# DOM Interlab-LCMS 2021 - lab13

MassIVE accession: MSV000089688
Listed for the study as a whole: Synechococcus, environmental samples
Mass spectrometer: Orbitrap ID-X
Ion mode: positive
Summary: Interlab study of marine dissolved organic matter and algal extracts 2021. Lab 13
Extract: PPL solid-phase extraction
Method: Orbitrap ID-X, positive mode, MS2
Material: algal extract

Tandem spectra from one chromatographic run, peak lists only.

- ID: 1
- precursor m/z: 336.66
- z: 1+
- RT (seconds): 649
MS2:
[69.14]=2
[72.15]=6
[73.00]=1
[81.15]=1
[86.18]=39
[95.18]=2
[109.21]=2
[126.25]=2
[173.54]=2
[173.55]=3
[196.40]=14
[203.06]=1
[210.39]=4
[210.43]=25
[211.43]=2
[250.50]=2
[296.59]=2
[336.55]=1
[336.66]=100
[336.68]=1

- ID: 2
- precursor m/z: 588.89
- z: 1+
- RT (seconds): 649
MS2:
[81.15]=4
[95.18]=5
[97.20]=3
[109.21]=6
[127.24]=7
[137.18]=1
[173.54]=6
[191.19]=1
[217.41]=8
[225.44]=3
[235.44]=7
[253.47]=7
[257.20]=1
[271.50]=13
[272.50]=3
[327.58]=100
[328.58]=26
[334.32]=1
[383.95]=1
[391.63]=10
[392.63]=3
[529.80]=1
[553.82]=33
[554.82]=14
[589.01]=3

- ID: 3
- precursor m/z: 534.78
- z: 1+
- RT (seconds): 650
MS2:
[81.15]=7
[96.89]=4
[97.20]=5
[109.21]=5
[122.90]=4
[125.22]=4
[155.22]=100
[156.23]=9
[173.54]=12
[173.55]=16
[241.35]=10
[251.06]=3
[259.37]=7
[263.50]=10
[337.61]=5
[345.50]=6
[355.63]=4
[363.59]=10
[431.62]=5
[534.84]=6
[534.95]=7

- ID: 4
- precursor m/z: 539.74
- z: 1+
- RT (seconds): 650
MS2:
[81.04]=3
[95.18]=3
[97.37]=3
[98.02]=3
[115.73]=3
[125.22]=4
[173.54]=6
[173.54]=39
[173.55]=9
[195.26]=25
[229.45]=3
[264.05]=3
[281.38]=48
[282.38]=9
[327.53]=7
[366.84]=4
[367.50]=34
[368.51]=10
[453.62]=23
[454.63]=6
[539.74]=100
[539.80]=7
[539.85]=4

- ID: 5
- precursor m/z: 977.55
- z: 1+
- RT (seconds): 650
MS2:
[102.16]=7
[107.91]=6
[110.93]=7
[122.58]=6
[133.57]=7
[134.57]=8
[136.12]=6
[139.01]=7
[146.84]=7
[146.85]=11
[146.85]=9
[173.54]=8
[234.60]=8
[249.40]=8
[277.21]=10
[304.49]=15
[313.59]=13
[322.52]=10
[352.44]=9
[371.77]=10
[635.10]=19
[636.10]=29
[653.13]=75
[654.13]=100
[815.34]=42
[816.34]=57
[850.72]=13
[977.55]=53

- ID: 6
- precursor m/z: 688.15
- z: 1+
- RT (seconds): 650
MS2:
[85.19]=2
[113.21]=4
[117.17]=2
[121.22]=3
[131.20]=3
[137.18]=79
[138.19]=2
[155.05]=2
[165.52]=2
[173.54]=7
[189.30]=2
[251.45]=3
[311.43]=2
[313.59]=2
[323.18]=2
[324.76]=2
[353.62]=2
[387.62]=14
[388.63]=2
[405.65]=23
[406.66]=3
[419.68]=20
[420.69]=3
[603.69]=2
[688.01]=2
[688.08]=10
[688.15]=100
[688.22]=3

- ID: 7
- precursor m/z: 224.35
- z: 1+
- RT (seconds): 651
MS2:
[57.00]=6
[58.12]=14
[60.14]=10
[73.01]=8
[79.13]=19
[91.04]=4
[91.14]=13
[93.16]=68
[95.14]=5
[114.08]=100
[119.17]=5
[121.18]=26
[132.11]=33
[133.09]=2
[139.13]=2
[142.10]=27
[155.14]=62
[156.13]=7
[160.13]=35
[165.22]=45
[173.54]=5
[173.55]=2
[178.13]=3
[179.17]=6
[183.17]=48
[184.17]=3
[201.17]=6
[224.35]=100

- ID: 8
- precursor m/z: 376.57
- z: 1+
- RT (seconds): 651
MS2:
[69.10]=100
[69.10]=2
[70.11]=4
[74.06]=1
[77.02]=1
[81.01]=1
[87.13]=2
[101.16]=4
[109.21]=2
[135.25]=1
[139.21]=2
[149.24]=2
[149.28]=1
[155.22]=17
[155.91]=1
[165.25]=1
[173.54]=5
[173.55]=3
[193.31]=2
[336.66]=2
[358.07]=1
[358.67]=2
[376.58]=3
[376.62]=1
[376.66]=3
[376.69]=38
[376.72]=3
[376.73]=1

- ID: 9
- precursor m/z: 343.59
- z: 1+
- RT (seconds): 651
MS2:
[69.10]=9
[81.15]=24
[93.16]=27
[95.18]=26
[105.14]=15
[107.19]=22
[109.21]=26
[111.19]=16
[119.20]=22
[121.22]=32
[139.25]=20
[163.24]=22
[257.45]=19
[275.47]=100
[276.48]=20
[293.50]=61
[307.53]=20
[325.56]=27
[343.72]=15

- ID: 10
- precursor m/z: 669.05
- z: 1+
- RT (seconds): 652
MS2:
[81.15]=14
[85.11]=13
[91.13]=9
[95.18]=21
[97.12]=11
[99.14]=3
[123.24]=10
[127.17]=9
[135.25]=12
[137.27]=10
[145.19]=10
[161.29]=9
[163.22]=10
[173.54]=27
[217.41]=73
[218.41]=14
[235.44]=100
[236.44]=16
[309.55]=23
[327.58]=45
[328.58]=11
[407.66]=8
[408.66]=3
[422.90]=3
[471.76]=9
[518.61]=3
[548.71]=3
[666.72]=3

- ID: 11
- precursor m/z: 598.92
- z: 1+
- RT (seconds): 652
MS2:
[81.15]=14
[83.17]=9
[95.18]=16
[108.04]=4
[109.21]=14
[110.92]=4
[123.24]=11
[146.84]=4
[149.28]=9
[161.29]=11
[173.54]=24
[175.32]=9
[177.96]=4
[180.14]=4
[196.76]=4
[245.47]=60
[246.47]=14
[263.50]=100
[264.50]=20
[275.76]=5
[337.61]=33
[338.61]=9
[355.64]=28
[391.82]=4
[527.81]=6
[563.85]=8
[598.90]=8

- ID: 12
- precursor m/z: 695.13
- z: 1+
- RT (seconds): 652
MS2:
[93.16]=7
[95.18]=11
[109.21]=7
[125.22]=14
[173.54]=31
[189.30]=20
[217.41]=7
[227.35]=56
[228.36]=6
[235.44]=22
[245.38]=100
[246.39]=12
[261.48]=15
[309.55]=79
[310.55]=15
[353.62]=15
[471.21]=4
[479.81]=74
[480.82]=34
[495.76]=13
[497.84]=6
[532.93]=5
[551.88]=6
[608.00]=5
[664.11]=11
[677.03]=4
[695.06]=4
[695.14]=4

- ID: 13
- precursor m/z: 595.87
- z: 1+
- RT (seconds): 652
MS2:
[84.13]=11
[99.18]=7
[109.91]=3
[144.21]=13
[146.84]=3
[151.26]=8
[161.29]=11
[179.32]=12
[241.43]=8
[277.49]=35
[278.50]=10
[295.52]=8
[320.58]=11
[338.60]=12
[351.60]=100
[352.61]=25
[369.63]=11
[380.66]=3
[398.69]=10
[399.58]=8
[416.71]=34
[522.34]=3
[577.84]=24
[578.84]=16
[578.93]=16
[584.21]=3
[595.89]=8
[595.94]=3

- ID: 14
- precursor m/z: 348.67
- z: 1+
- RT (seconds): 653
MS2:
[70.13]=28
[79.10]=1
[83.17]=4
[95.18]=2
[97.20]=3
[109.21]=2
[111.19]=2
[125.22]=3
[127.24]=2
[139.21]=2
[143.25]=2
[157.24]=2
[189.30]=10
[203.33]=8
[307.49]=3
[331.64]=4
[348.63]=2
[348.67]=100

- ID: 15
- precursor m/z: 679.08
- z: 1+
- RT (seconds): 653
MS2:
[83.17]=6
[86.96]=2
[100.11]=2
[109.06]=2
[111.19]=4
[112.84]=2
[141.27]=10
[154.02]=2
[155.26]=28
[156.26]=4
[157.24]=6
[173.54]=8
[173.55]=13
[175.27]=10
[213.32]=26
[223.43]=14
[231.35]=20
[251.45]=12
[269.48]=4
[289.80]=3
[325.56]=29
[326.56]=5
[420.40]=2
[448.25]=3
[481.79]=100
[482.80]=36
[499.82]=3
[500.82]=3

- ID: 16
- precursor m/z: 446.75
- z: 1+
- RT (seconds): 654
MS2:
[79.98]=1
[81.15]=2
[83.17]=2
[95.18]=3
[97.20]=3
[107.19]=3
[109.21]=3
[119.90]=1
[125.22]=5
[135.21]=2
[135.25]=2
[136.20]=54
[136.25]=47
[137.20]=2
[137.25]=3
[146.84]=1
[146.86]=1
[152.90]=1
[164.31]=5
[173.54]=2
[279.51]=3
[375.80]=1
[409.66]=5
[410.67]=1
[446.76]=40
[446.81]=100

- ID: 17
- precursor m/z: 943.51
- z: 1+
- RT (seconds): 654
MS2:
[97.12]=2
[104.94]=4
[104.95]=3
[152.47]=2
[173.54]=10
[220.07]=2
[237.46]=2
[290.50]=18
[291.50]=6
[308.53]=12
[311.57]=12
[312.57]=8
[364.61]=4
[365.62]=3
[382.64]=12
[383.64]=5
[420.38]=3
[535.69]=2
[619.09]=90
[620.03]=2
[620.09]=100
[620.15]=3
[639.87]=2
[781.30]=32
[782.31]=62
[875.42]=2
[877.06]=2
[943.52]=44

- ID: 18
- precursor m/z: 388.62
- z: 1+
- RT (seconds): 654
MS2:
[109.21]=9
[113.17]=59
[121.22]=8
[135.25]=10
[163.27]=22
[173.54]=16
[181.30]=20
[191.30]=28
[203.33]=18
[209.32]=35
[227.35]=100
[228.36]=13
[241.38]=15
[339.52]=36
[357.55]=23
[371.57]=14
[388.67]=6
[388.71]=14
[388.74]=12

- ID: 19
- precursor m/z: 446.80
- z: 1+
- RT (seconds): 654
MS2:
[69.14]=2
[75.08]=1
[79.92]=1
[81.15]=1
[95.18]=2
[97.20]=4
[107.19]=3
[109.21]=3
[125.15]=1
[125.22]=5
[129.00]=1
[135.21]=2
[136.20]=57
[136.25]=50
[137.20]=1
[137.20]=3
[137.25]=2
[146.84]=1
[146.85]=1
[164.31]=3
[203.33]=1
[279.51]=2
[401.26]=1
[409.66]=2
[410.66]=1
[446.70]=2
[446.76]=34
[446.81]=100

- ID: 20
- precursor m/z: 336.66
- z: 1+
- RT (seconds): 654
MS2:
[69.14]=2
[72.15]=71
[73.16]=1
[81.15]=1
[86.18]=1
[89.15]=1
[95.18]=2
[112.22]=4
[151.25]=2
[173.54]=3
[196.40]=1
[210.39]=3
[210.43]=5
[238.49]=1
[305.48]=1
[305.52]=3
[336.66]=100
[336.68]=1

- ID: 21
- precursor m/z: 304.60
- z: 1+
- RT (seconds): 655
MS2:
[58.12]=12
[91.14]=40
[92.15]=2
[105.17]=2
[113.17]=3
[119.20]=3
[131.22]=3
[133.23]=2
[145.24]=1
[161.26]=5
[173.54]=2
[212.45]=24
[213.45]=2
[245.43]=3
[273.46]=20
[304.60]=100

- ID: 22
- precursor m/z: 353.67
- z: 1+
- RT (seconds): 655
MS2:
[69.14]=2
[75.13]=58
[81.15]=3
[83.17]=3
[85.15]=6
[95.18]=5
[97.16]=3
[109.21]=4
[113.21]=2
[121.22]=3
[129.23]=3
[146.84]=1
[146.85]=1
[160.10]=1
[196.40]=3
[223.08]=1
[253.48]=3
[279.54]=3
[353.54]=40
[353.58]=2
[353.67]=100

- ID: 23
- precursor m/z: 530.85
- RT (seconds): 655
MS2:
[71.01]=3
[91.86]=3
[106.09]=3
[109.21]=5
[116.91]=3
[144.82]=4
[151.26]=5
[163.31]=4
[166.80]=3
[173.54]=52
[175.08]=3
[185.32]=4
[207.34]=6
[207.98]=3
[218.34]=6
[220.29]=11
[227.35]=5
[251.45]=4
[257.91]=3
[262.38]=88
[263.38]=11
[277.49]=55
[304.22]=4
[329.43]=4
[351.60]=100
[369.63]=6
[437.88]=3
[530.83]=97

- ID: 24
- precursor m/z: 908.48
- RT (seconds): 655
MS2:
[94.81]=6
[97.35]=5
[101.40]=7
[106.92]=7
[108.19]=6
[116.54]=7
[131.31]=8
[133.59]=8
[154.76]=9
[173.51]=9
[173.52]=11
[173.53]=26
[173.55]=100
[183.28]=10
[184.29]=11
[280.17]=10
[355.42]=14
[462.64]=10
[681.93]=12
[713.78]=12
[728.92]=11
[908.47]=47

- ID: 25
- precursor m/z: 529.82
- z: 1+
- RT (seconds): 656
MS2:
[123.24]=1
[146.84]=1
[146.84]=1
[146.85]=1
[146.86]=1
[155.26]=1
[176.26]=2
[202.26]=2
[204.72]=1
[207.34]=1
[212.06]=1
[217.31]=1
[218.35]=5
[220.29]=4
[234.36]=2
[262.38]=42
[275.47]=1
[363.00]=1
[367.61]=2
[529.76]=1
[529.78]=1
[529.82]=100

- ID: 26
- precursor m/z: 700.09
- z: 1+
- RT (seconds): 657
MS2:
[125.29]=1
[126.17]=1
[173.54]=9
[173.55]=5
[177.73]=1
[193.26]=1
[211.30]=1
[227.07]=1
[309.55]=1
[310.90]=1
[316.16]=1
[318.54]=1
[357.31]=1
[429.60]=6
[430.61]=2
[511.80]=12
[512.80]=6
[513.81]=3
[682.06]=3
[683.06]=1
[700.02]=3
[700.09]=100
[700.19]=2

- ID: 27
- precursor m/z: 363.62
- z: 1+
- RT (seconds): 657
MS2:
[69.14]=99
[71.16]=47
[81.15]=81
[83.17]=95
[95.18]=91
[97.20]=90
[109.21]=65
[111.23]=37
[123.24]=32
[133.23]=35
[155.30]=35
[245.47]=61
[263.50]=69
[281.53]=39
[345.67]=12
[363.57]=61
[363.62]=100
[363.70]=11
[363.72]=30

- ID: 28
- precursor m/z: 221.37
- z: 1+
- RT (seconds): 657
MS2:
[55.11]=3
[69.14]=5
[85.11]=4
[105.17]=3
[109.17]=3
[112.08]=3
[119.20]=9
[121.22]=3
[123.20]=5
[133.23]=15
[140.10]=2
[145.25]=3
[151.23]=16
[158.13]=1
[161.29]=34
[165.25]=3
[175.32]=3
[179.32]=4
[199.17]=1
[203.34]=3
[221.37]=100

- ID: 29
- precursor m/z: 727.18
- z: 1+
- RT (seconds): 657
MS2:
[86.92]=15
[97.20]=26
[107.19]=22
[123.20]=16
[125.22]=34
[137.20]=17
[167.75]=17
[173.54]=27
[173.55]=71
[189.30]=39
[203.33]=23
[227.35]=67
[245.38]=55
[259.41]=89
[309.55]=38
[327.58]=82
[353.62]=16
[390.07]=17
[479.81]=37
[497.84]=100
[498.85]=58
[511.87]=78
[529.90]=63
[530.49]=18
[530.90]=21
[539.82]=23
[686.12]=18
[687.12]=21

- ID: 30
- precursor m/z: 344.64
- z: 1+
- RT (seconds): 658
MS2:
[69.14]=2
[83.13]=2
[92.87]=1
[95.18]=4
[107.19]=3
[127.24]=21
[128.88]=1
[143.96]=1
[155.26]=24
[163.19]=3
[163.27]=3
[165.29]=3
[170.14]=1
[173.54]=10
[173.94]=1
[199.29]=5
[209.09]=2
[249.43]=2
[255.48]=2
[283.56]=3
[285.44]=7
[344.51]=3
[344.64]=100

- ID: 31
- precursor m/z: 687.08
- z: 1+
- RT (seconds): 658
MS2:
[86.38]=3
[91.78]=4
[108.13]=4
[137.18]=9
[146.82]=3
[146.85]=6
[173.54]=7
[184.84]=4
[186.13]=4
[187.28]=5
[205.51]=4
[211.58]=4
[216.83]=4
[241.65]=3
[247.61]=4
[313.58]=17
[314.59]=5
[314.70]=3
[327.58]=100
[328.58]=21
[333.10]=4
[345.50]=4
[382.97]=4
[419.68]=5
[425.75]=5
[426.75]=4
[687.07]=9
[687.12]=7

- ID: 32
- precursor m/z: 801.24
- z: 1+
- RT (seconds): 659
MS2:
[95.18]=2
[121.22]=5
[135.25]=2
[139.25]=4
[163.27]=6
[173.54]=6
[181.30]=3
[185.30]=2
[227.35]=7
[239.47]=3
[245.38]=34
[246.39]=6
[301.46]=50
[302.47]=13
[313.58]=100
[314.59]=29
[527.70]=3
[528.71]=2
[539.82]=5
[539.93]=66
[539.98]=3
[540.83]=3
[540.93]=47
[540.98]=3
[594.13]=2
[621.10]=2
[639.13]=2
[801.34]=4

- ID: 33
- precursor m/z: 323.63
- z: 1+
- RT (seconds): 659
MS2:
[67.12]=5
[69.14]=4
[81.15]=7
[95.18]=7
[99.18]=4
[99.19]=5
[109.21]=6
[115.19]=4
[121.22]=5
[130.91]=2
[173.54]=7
[217.94]=2
[232.13]=3
[237.47]=9
[242.12]=3
[273.46]=8
[291.48]=7
[323.50]=6
[323.54]=10
[323.63]=100

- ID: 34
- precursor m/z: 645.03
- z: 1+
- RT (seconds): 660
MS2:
[81.15]=4
[85.11]=8
[90.00]=1
[91.13]=7
[95.18]=6
[97.12]=4
[97.20]=3
[100.94]=1
[109.21]=5
[111.23]=4
[123.24]=4
[127.17]=7
[145.19]=7
[163.22]=7
[173.54]=7
[211.42]=26
[212.42]=4
[229.44]=4
[235.89]=1
[285.53]=100
[286.53]=15
[303.55]=68
[304.56]=11
[310.94]=1
[412.11]=1
[476.99]=1

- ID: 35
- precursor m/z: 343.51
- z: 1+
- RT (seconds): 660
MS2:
[81.15]=16
[83.13]=26
[87.13]=35
[95.18]=23
[105.14]=12
[107.19]=12
[109.21]=24
[114.14]=5
[119.20]=11
[146.85]=8
[146.85]=7
[161.20]=51
[163.24]=19
[165.29]=47
[169.21]=6
[193.31]=15
[207.34]=12
[239.36]=51
[240.47]=14
[282.56]=43
[293.50]=13
[343.51]=100
[343.67]=15
[343.72]=10

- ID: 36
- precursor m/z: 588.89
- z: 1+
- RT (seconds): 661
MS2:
[81.15]=8
[83.01]=4
[95.18]=13
[96.03]=3
[109.21]=9
[121.14]=4
[121.22]=5
[137.18]=4
[141.27]=5
[173.54]=16
[173.55]=29
[207.42]=6
[217.41]=6
[218.41]=6
[235.44]=7
[236.44]=9
[263.11]=4
[272.50]=6
[295.26]=4
[327.58]=65
[328.58]=100
[329.59]=12
[341.28]=5
[382.44]=4
[442.89]=4
[546.43]=4
[554.82]=28
[555.82]=9

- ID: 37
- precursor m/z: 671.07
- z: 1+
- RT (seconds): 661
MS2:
[81.15]=8
[85.11]=13
[91.13]=9
[97.12]=7
[121.22]=14
[127.17]=10
[135.25]=14
[145.19]=8
[149.28]=7
[163.22]=9
[173.54]=8
[219.43]=40
[220.43]=8
[237.46]=82
[238.46]=15
[255.48]=16
[311.57]=100
[312.57]=21
[329.60]=99
[330.60]=23
[473.78]=8
[474.78]=3
[481.83]=3
[509.90]=5
[510.78]=1
[511.80]=1
[635.99]=1
[671.05]=16

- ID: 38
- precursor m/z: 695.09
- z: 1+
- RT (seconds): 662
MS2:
[81.15]=16
[85.11]=11
[91.13]=9
[95.18]=17
[97.12]=6
[109.21]=15
[127.16]=6
[135.25]=11
[149.28]=14
[163.22]=12
[173.55]=11
[227.35]=11
[243.45]=30
[245.38]=18
[261.48]=100
[262.48]=21
[309.55]=12
[335.59]=17
[353.62]=73
[354.62]=21
[479.81]=14
[480.82]=5
[495.76]=3
[497.83]=9
[509.78]=23
[664.11]=4
[695.14]=5

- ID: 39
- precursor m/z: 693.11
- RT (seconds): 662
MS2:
[81.15]=5
[95.18]=9
[97.20]=5
[109.21]=6
[125.22]=7
[128.02]=1
[134.10]=1
[135.25]=4
[141.23]=22
[173.54]=15
[184.26]=7
[189.30]=10
[227.35]=28
[245.38]=19
[251.45]=19
[286.83]=1
[313.58]=6
[320.29]=1
[325.56]=29
[326.56]=6
[470.85]=3
[495.78]=2
[495.82]=100
[495.87]=2
[496.83]=44
[530.93]=17
[531.93]=4
[693.15]=16

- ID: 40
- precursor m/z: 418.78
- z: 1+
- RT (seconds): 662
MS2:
[71.16]=7
[85.19]=4
[101.16]=6
[107.19]=2
[109.21]=5
[111.15]=9
[122.22]=4
[129.18]=13
[146.85]=4
[146.89]=2
[147.21]=9
[149.17]=12
[173.54]=4
[183.28]=9
[201.31]=29
[202.32]=4
[329.48]=4
[382.73]=5
[400.72]=3
[400.75]=80
[401.61]=13
[401.76]=24
[402.62]=9
[418.68]=2
[418.71]=6
[418.75]=5
[418.78]=100
[418.82]=3

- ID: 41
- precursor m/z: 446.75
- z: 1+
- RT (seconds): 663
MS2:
[71.16]=1
[81.15]=2
[95.18]=1
[121.22]=1
[136.20]=100
[136.25]=9
[137.19]=1
[137.20]=4
[141.27]=2
[173.54]=2
[183.32]=2
[251.49]=1
[279.51]=1
[414.70]=1
[446.76]=71
[446.81]=17

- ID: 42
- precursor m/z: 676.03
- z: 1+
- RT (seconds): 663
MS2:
[141.23]=1
[146.83]=1
[146.85]=2
[146.86]=2
[173.54]=3
[216.41]=1
[227.35]=2
[245.38]=2
[266.55]=3
[284.58]=5
[290.89]=1
[327.58]=1
[365.47]=2
[464.91]=1
[479.81]=1
[482.94]=25
[495.82]=4
[496.86]=5
[500.96]=22
[513.81]=8
[514.82]=2
[514.88]=3
[536.28]=1
[579.53]=1
[607.48]=1
[632.91]=1
[659.15]=2
[676.03]=100

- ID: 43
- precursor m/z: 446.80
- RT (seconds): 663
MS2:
[71.16]=2
[81.15]=2
[95.18]=1
[109.21]=1
[121.22]=2
[136.20]=100
[136.25]=9
[137.19]=2
[137.20]=5
[141.27]=2
[173.54]=2
[173.55]=2
[183.32]=2
[279.51]=1
[446.76]=59
[446.81]=20

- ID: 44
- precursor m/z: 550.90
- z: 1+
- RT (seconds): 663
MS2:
[76.58]=4
[95.72]=5
[96.41]=4
[104.97]=4
[107.19]=4
[109.21]=11
[123.24]=7
[153.28]=4
[159.57]=4
[169.29]=14
[169.49]=4
[173.55]=24
[261.48]=8
[279.51]=22
[296.82]=4
[339.63]=4
[353.62]=100
[353.66]=5
[354.62]=38
[386.94]=4
[550.89]=5
[551.18]=5

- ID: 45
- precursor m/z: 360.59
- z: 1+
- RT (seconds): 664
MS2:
[69.10]=2
[81.15]=9
[85.15]=6
[95.18]=7
[110.08]=2
[113.17]=100
[114.18]=6
[123.20]=23
[125.22]=6
[129.15]=6
[141.23]=8
[151.23]=8
[169.25]=5
[173.54]=14
[173.55]=8
[187.28]=13
[193.31]=6
[230.98]=2
[259.03]=2
[272.78]=2
[272.80]=2
[329.52]=19
[360.65]=43
[360.68]=37

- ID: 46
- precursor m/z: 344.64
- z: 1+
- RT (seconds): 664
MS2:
[63.92]=2
[69.10]=2
[73.93]=1
[81.15]=4
[83.17]=3
[95.18]=4
[107.19]=2
[109.21]=4
[127.24]=4
[133.23]=3
[142.26]=3
[155.26]=4
[165.29]=3
[173.55]=7
[229.23]=2
[291.48]=3
[344.51]=2
[344.60]=2
[344.61]=3
[344.64]=100
[344.67]=2

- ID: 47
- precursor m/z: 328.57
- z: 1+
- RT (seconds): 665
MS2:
[71.16]=4
[81.15]=9
[95.18]=9
[99.08]=2
[107.19]=6
[109.21]=50
[110.21]=5
[125.22]=12
[127.24]=17
[135.25]=6
[141.23]=10
[196.93]=1
[205.40]=4
[209.09]=2
[251.45]=30
[265.14]=1
[280.76]=1
[283.51]=4
[296.52]=4
[311.53]=4
[328.63]=100

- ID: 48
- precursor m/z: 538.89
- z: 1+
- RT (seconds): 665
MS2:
[81.15]=21
[95.18]=25
[109.21]=12
[121.22]=16
[133.23]=15
[135.25]=14
[136.17]=4
[151.30]=10
[161.29]=12
[173.54]=39
[217.41]=84
[218.41]=10
[235.44]=100
[236.44]=24
[246.96]=4
[309.55]=28
[327.58]=46
[328.58]=20
[464.85]=5
[471.76]=5
[538.92]=6

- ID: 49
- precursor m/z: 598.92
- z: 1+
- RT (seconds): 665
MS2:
[81.15]=15
[85.90]=3
[95.18]=21
[109.21]=23
[121.22]=10
[123.24]=10
[138.04]=3
[161.29]=14
[173.54]=11
[173.55]=28
[187.11]=5
[245.47]=62
[246.47]=15
[249.04]=4
[260.87]=4
[263.50]=100
[264.50]=22
[337.61]=35
[338.61]=9
[355.64]=24
[356.64]=11
[380.93]=3
[563.85]=14
[564.85]=6
[599.00]=5

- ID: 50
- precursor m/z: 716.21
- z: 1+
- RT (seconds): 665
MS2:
[83.17]=3
[107.19]=2
[135.25]=2
[137.18]=100
[138.19]=5
[152.21]=4
[157.24]=2
[173.54]=6
[175.27]=3
[213.32]=5
[231.35]=9
[235.44]=2
[363.59]=8
[387.62]=12
[388.63]=3
[405.65]=5
[415.68]=16
[416.69]=5
[419.68]=11
[420.69]=3
[433.71]=7
[434.71]=3
[447.74]=6
[448.75]=2
[501.80]=4
[519.82]=11
[613.89]=2
[716.21]=94

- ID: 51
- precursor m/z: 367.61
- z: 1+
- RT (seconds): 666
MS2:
[81.15]=2
[89.16]=3
[95.18]=2
[97.04]=1
[101.16]=3
[109.21]=2
[111.10]=1
[121.22]=2
[136.22]=2
[163.66]=2
[165.26]=2
[173.55]=7
[221.08]=1
[255.93]=2
[259.85]=1
[281.18]=3
[288.36]=1
[304.22]=1
[327.40]=12
[331.52]=2
[349.58]=2
[351.57]=2
[367.53]=2
[367.57]=4
[367.61]=100
[367.70]=12
[367.73]=2
